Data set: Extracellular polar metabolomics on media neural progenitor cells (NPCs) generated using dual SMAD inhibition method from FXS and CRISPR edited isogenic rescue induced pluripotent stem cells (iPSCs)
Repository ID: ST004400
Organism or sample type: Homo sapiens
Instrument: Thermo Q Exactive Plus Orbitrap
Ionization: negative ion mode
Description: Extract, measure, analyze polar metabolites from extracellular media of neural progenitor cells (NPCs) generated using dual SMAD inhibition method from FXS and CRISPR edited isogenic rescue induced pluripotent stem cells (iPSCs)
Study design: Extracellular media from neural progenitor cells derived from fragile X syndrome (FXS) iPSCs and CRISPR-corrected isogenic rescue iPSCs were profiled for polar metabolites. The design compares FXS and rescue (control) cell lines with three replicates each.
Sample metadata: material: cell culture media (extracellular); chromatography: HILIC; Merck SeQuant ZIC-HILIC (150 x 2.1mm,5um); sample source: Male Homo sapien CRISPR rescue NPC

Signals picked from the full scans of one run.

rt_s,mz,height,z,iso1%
644,163.062,7.1e5,-,-
644,120.056,7.1e5,-,-
644,133.051,7.0e5,-,-
644,108.019,6.3e5,-,-
644,130.040,6.0e5,-,-
644,105.045,5.9e5,-,-
644,159.067,5.7e5,-,-
644,147.067,5.4e5,-,-
644,175.062,5.1e5,-,-
644,82.040,5.0e5,-,-
644,124.050,4.9e5,-,-
644,150.066,4.6e5,-,-
644,162.066,4.4e5,-,-
644,149.046,4.3e5,-,-
644,110.035,4.2e5,-,-
644,187.062,4.0e5,-,-
644,95.024,3.9e5,-,-
644,125.034,3.7e5,-,-
644,177.077,3.6e5,-,-
644,119.024,3.5e5,-,-
644,94.003,3.4e5,-,-
644,172.062,3.4e5,-,-
644,189.077,3.3e5,-,-
644,173.046,3.2e5,-,-
644,138.066,3.1e5,-,-
644,202.073,3.1e5,-,-
644,160.051,3.0e5,-,-
644,190.073,2.8e5,-,-
644,184.062,2.8e5,-,-
644,150.030,2.6e5,-,-
644,164.046,2.5e5,-,-
644,135.030,2.4e5,-,-
644,158.046,2.4e5,-,-
644,139.050,2.4e5,-,-
644,160.062,2.3e5,-,-
644,214.073,2.3e5,-,-
644,116.024,2.2e5,-,-
644,133.040,2.2e5,-,-
644,152.045,2.1e5,-,-
644,139.006,2.1e5,-,-
